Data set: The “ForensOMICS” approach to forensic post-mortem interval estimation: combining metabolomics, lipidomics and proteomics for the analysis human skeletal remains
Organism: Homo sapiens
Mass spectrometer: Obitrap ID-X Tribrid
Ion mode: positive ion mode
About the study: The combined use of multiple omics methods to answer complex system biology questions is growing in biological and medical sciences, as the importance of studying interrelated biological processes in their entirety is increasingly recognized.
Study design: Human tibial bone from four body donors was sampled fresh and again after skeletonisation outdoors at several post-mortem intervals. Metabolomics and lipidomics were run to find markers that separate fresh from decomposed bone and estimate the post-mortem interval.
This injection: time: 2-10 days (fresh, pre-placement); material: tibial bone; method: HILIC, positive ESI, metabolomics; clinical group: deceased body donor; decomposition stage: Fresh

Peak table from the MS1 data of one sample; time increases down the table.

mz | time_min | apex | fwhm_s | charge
622.3941 | 6.13 | 6.2e4 | 12 | -
422.1552 | 6.13 | 6.1e4 | 8 | -
230.1127 | 6.13 | 5.8e4 | 9 | -
173.4598 | 6.14 | 1.0e5 | 3 | -
437.2347 | 6.15 | 6.2e4 | 19 | -
406.1690 | 6.16 | 8.3e4 | 7 | -
278.1102 | 6.17 | 3.1e5 | 13 | 1
256.1283 | 6.17 | 3.0e5 | 12 | -
609.3856 | 6.17 | 7.7e4 | 23 | -
778.0436 | 6.18 | 2.3e5 | 46 | 1
533.7163 | 6.18 | 2.0e5 | 17 | 3
196.0685 | 6.18 | 1.5e5 | 5 | -
327.0550 | 6.18 | 1.3e5 | 5 | -
611.7208 | 6.18 | 1.1e5 | 7 | -
533.8405 | 6.18 | 1.1e5 | 2 | -
479.0883 | 6.18 | 1.0e5 | 6 | -
524.7074 | 6.18 | 9.8e4 | 6 | -
688.4334 | 6.18 | 9.5e4 | 3 | -
598.0839 | 6.18 | 8.3e4 | 5 | -
393.2092 | 6.18 | 7.4e4 | 5 | -
175.0220 | 6.19 | 1.1e5 | 5 | -
149.1279 | 6.20 | 3.2e5 | 8 | -
198.1593 | 6.21 | 3.6e5 | 6 | 1
293.1210 | 6.22 | 1.7e5 | 8 | -
605.8168 | 6.22 | 1.1e5 | 7 | -
271.1391 | 6.23 | 1.2e5 | 8 | -
258.1438 | 6.24 | 2.3e5 | 6 | 1
261.0894 | 6.24 | 1.0e5 | 6 | -
187.1546 | 6.24 | 6.3e4 | 8 | -
254.1126 | 6.25 | 1.5e5 | 8 | -
534.3855 | 6.25 | 1.3e5 | 2 | -
330.1648 | 6.25 | 1.1e5 | 10 | -
445.7887 | 6.25 | 6.3e4 | 14 | -
173.4593 | 6.27 | 9.6e4 | 6 | -
155.0533 | 6.28 | 3.4e5 | 6 | -
496.8135 | 6.28 | 8.9e4 | 5 | -
924.1368 | 6.28 | 8.5e4 | 9 | -
621.8926 | 6.29 | 1.5e5 | 34 | -
173.4610 | 6.31 | 2.7e5 | 2 | -
239.1480 | 6.31 | 2.2e5 | 135 | -
539.0477 | 6.31 | 1.1e5 | 11 | -
690.4926 | 6.32 | 1.3e5 | 10 | -
349.1824 | 6.32 | 7.7e4 | 9 | -
550.2680 | 6.32 | 6.6e4 | 5 | -
965.7153 | 6.32 | 6.1e4 | 16 | -
467.3000 | 6.33 | 8.7e4 | 41 | -
710.4464 | 6.33 | 1.0e5 | 15 | -
489.3131 | 6.33 | 1.0e5 | 26 | -
129.1017 | 6.33 | 9.3e4 | 8 | -
125.0703 | 6.33 | 7.1e4 | 6 | -
242.1126 | 6.33 | 7.0e4 | 14 | -
549.2649 | 6.34 | 1.9e5 | 5 | -
907.5605 | 6.35 | 7.5e4 | 32 | -
434.1999 | 6.36 | 1.0e5 | 6 | -
203.0144 | 6.39 | 1.2e5 | 5 | -
412.2181 | 6.40 | 1.2e5 | 7 | -
565.8217 | 6.40 | 9.9e4 | 6 | -
582.3693 | 6.40 | 9.2e4 | 27 | -
160.1074 | 6.40 | 6.9e4 | 13 | -
243.1443 | 6.41 | 7.5e4 | 6 | -
199.1183 | 6.42 | 9.3e4 | 7 | -
712.3277 | 6.42 | 8.4e4 | 5 | 1
275.9778 | 6.42 | 6.0e4 | 7 | -
819.5080 | 6.45 | 2.4e5 | 5 | 1
611.3859 | 6.45 | 2.3e5 | 5 | -
523.3339 | 6.45 | 2.0e5 | 45 | -
577.3649 | 6.45 | 1.8e5 | 43 | -
696.4352 | 6.45 | 1.7e5 | 5 | -
327.2003 | 6.45 | 1.6e5 | 17 | -
350.1426 | 6.45 | 1.4e5 | 6 | -
328.1604 | 6.45 | 1.3e5 | 7 | -
599.8796 | 6.45 | 1.2e5 | 19 | -
445.2869 | 6.45 | 1.1e5 | 6 | -
508.9927 | 6.45 | 9.5e4 | 16 | -
246.1804 | 6.45 | 8.7e4 | 6 | -
464.6326 | 6.45 | 7.8e4 | 27 | -
354.1764 | 6.45 | 7.3e4 | 7 | -
173.4594 | 6.46 | 1.2e5 | 6 | -
582.0351 | 6.48 | 1.8e5 | 19 | -
145.0966 | 6.49 | 3.3e5 | 41 | -
552.3501 | 6.49 | 2.6e5 | 36 | 3
567.0253 | 6.49 | 2.4e5 | 33 | 1
515.2096 | 6.49 | 2.3e5 | 6 | 1
493.6490 | 6.49 | 2.1e5 | 37 | -
731.9580 | 6.49 | 2.0e5 | 34 | -
508.6585 | 6.49 | 2.0e5 | 23 | -
410.7871 | 6.49 | 1.8e5 | 17 | -
478.9736 | 6.49 | 1.6e5 | 27 | -
137.0816 | 6.49 | 1.2e5 | 5 | -
134.0707 | 6.49 | 1.2e5 | 7 | -
511.3257 | 6.49 | 1.2e5 | 17 | -
644.4068 | 6.49 | 9.9e4 | 3 | -
798.4983 | 6.49 | 9.3e4 | 6 | -
311.1338 | 6.49 | 8.9e4 | 5 | -
754.4722 | 6.49 | 8.7e4 | 15 | -
655.4122 | 6.49 | 8.6e4 | 13 | -
494.3177 | 6.49 | 8.2e4 | 9 | -
124.0864 | 6.49 | 7.0e4 | 7 | -
420.1864 | 6.49 | 6.6e4 | 5 | -
102.1273 | 6.49 | 6.4e4 | 40 | -
784.4868 | 6.49 | 6.3e4 | 5 | -
298.1387 | 6.49 | 6.1e4 | 18 | -
475.2174 | 6.49 | 5.8e4 | 4 | -
578.3677 | 6.49 | 5.8e4 | 3 | -
126.0656 | 6.50 | 1.9e5 | 5 | -
864.0357 | 6.50 | 1.2e5 | 8 | -
523.6681 | 6.50 | 8.9e4 | 33 | -
640.4021 | 6.54 | 9.4e4 | 16 | -
622.4383 | 6.54 | 7.0e4 | 6 | -
240.1010 | 6.54 | 6.6e4 | 8 | -
864.5351 | 6.54 | 5.8e4 | 22 | -
136.0612 | 6.57 | 1.3e5 | 6 | -
687.4299 | 6.58 | 3.3e5 | 34 | 2
564.3570 | 6.58 | 3.0e5 | 68 | -
709.4431 | 6.58 | 3.0e5 | 42 | 2
621.3908 | 6.58 | 2.8e5 | 27 | -
522.9994 | 6.58 | 2.5e5 | 40 | 1
731.4564 | 6.58 | 2.5e5 | 16 | 1
567.3598 | 6.58 | 2.3e5 | 5 | -
775.4821 | 6.58 | 2.3e5 | 10 | 2
599.3780 | 6.58 | 2.2e5 | 49 | -
841.5208 | 6.58 | 1.6e5 | 6 | 2
208.0934 | 6.58 | 1.4e5 | 6 | -
820.0100 | 6.58 | 1.4e5 | 8 | -
553.0190 | 6.58 | 1.3e5 | 13 | -
863.5340 | 6.58 | 1.2e5 | 11 | -
885.5472 | 6.58 | 1.1e5 | 4 | 2
611.7200 | 6.58 | 7.5e4 | 8 | -
665.4171 | 6.59 | 3.7e5 | 27 | 2
537.6747 | 6.59 | 2.9e5 | 17 | 3
581.7008 | 6.59 | 2.8e5 | 13 | 1
753.4692 | 6.59 | 2.5e5 | 8 | 2
797.4950 | 6.59 | 2.3e5 | 9 | 2
643.9056 | 6.59 | 2.2e5 | 21 | -
611.0514 | 6.59 | 2.0e5 | 8 | -
596.7106 | 6.59 | 1.8e5 | 27 | 3
479.3080 | 6.59 | 1.5e5 | 8 | -
555.3516 | 6.59 | 1.4e5 | 31 | 2
493.9835 | 6.59 | 1.3e5 | 35 | -
533.3388 | 6.59 | 1.3e5 | 39 | -
549.0605 | 6.59 | 1.2e5 | 5 | -
300.2006 | 6.59 | 1.1e5 | 57 | -
554.0574 | 6.59 | 1.1e5 | 3 | -
655.0777 | 6.59 | 1.1e5 | 9 | -
567.6940 | 6.59 | 1.1e5 | 34 | -
626.0612 | 6.59 | 1.1e5 | 28 | -
670.0872 | 6.59 | 1.0e5 | 3 | -
401.2612 | 6.59 | 9.9e4 | 20 | -
740.4615 | 6.59 | 9.8e4 | 9 | 1
464.2982 | 6.59 | 9.7e4 | 21 | -
156.0762 | 6.59 | 9.2e4 | 5 | -
721.5046 | 6.59 | 9.0e4 | 14 | 1
146.1204 | 6.59 | 9.0e4 | 8 | -
173.4620 | 6.59 | 8.8e4 | 4 | -
660.9842 | 6.59 | 8.7e4 | 5 | -
583.4082 | 6.59 | 8.7e4 | 4 | -
793.0624 | 6.59 | 8.3e4 | 5 | -
708.5094 | 6.59 | 7.5e4 | 42 | -
908.0620 | 6.59 | 7.3e4 | 8 | -
668.9817 | 6.59 | 7.2e4 | 4 | -
139.1224 | 6.59 | 7.0e4 | 35 | -
653.4120 | 6.59 | 6.9e4 | 3 | -
655.7463 | 6.59 | 6.3e4 | 5 | -
697.4384 | 6.59 | 6.2e4 | 5 | -
430.2639 | 6.59 | 6.2e4 | 22 | -
717.5209 | 6.59 | 5.9e4 | 8 | -
569.3041 | 6.59 | 5.9e4 | 5 | -
386.2030 | 6.60 | 7.5e4 | 6 | -
120.1014 | 6.62 | 4.0e5 | 6 | -
508.3240 | 6.62 | 2.6e5 | 38 | 1
596.3761 | 6.62 | 2.3e5 | 17 | -
134.1171 | 6.62 | 1.9e5 | 5 | -
625.7268 | 6.62 | 1.5e5 | 14 | -
423.2743 | 6.62 | 1.0e5 | 33 | -
192.1376 | 6.62 | 8.8e4 | 74 | -
469.3594 | 6.62 | 8.8e4 | 2 | -
930.0749 | 6.62 | 6.9e4 | 8 | -
372.1871 | 6.62 | 6.6e4 | 5 | -
641.0710 | 6.62 | 6.3e4 | 14 | -
534.0509 | 6.63 | 1.0e5 | 3 | -
189.1227 | 6.63 | 9.3e4 | 6 | -
198.0867 | 6.64 | 7.4e4 | 6 | -
142.0494 | 6.64 | 6.1e4 | 7 | -
199.0707 | 6.66 | 4.1e5 | 7 | -
314.1812 | 6.66 | 1.6e5 | 6 | -
140.0813 | 6.66 | 1.4e5 | 5 | -
171.0758 | 6.66 | 1.1e5 | 8 | -
215.1383 | 6.66 | 9.3e4 | 6 | -
261.1549 | 6.67 | 1.8e5 | 6 | -
114.0545 | 6.67 | 6.1e4 | 7 | -
651.4533 | 6.67 | 5.9e4 | 16 | -
102.0909 | 6.69 | 9.9e4 | 13 | -
127.0974 | 6.70 | 7.5e4 | 5 | -
137.0704 | 6.71 | 3.6e5 | 2 | -
173.4597 | 6.72 | 2.3e5 | 3 | -
118.0970 | 6.72 | 1.0e5 | 5 | -
155.0810 | 6.72 | 8.1e4 | 8 | -
387.1871 | 6.72 | 6.6e4 | 9 | -
669.7530 | 6.72 | 6.6e4 | 18 | -
245.1600 | 6.73 | 2.0e5 | 5 | -
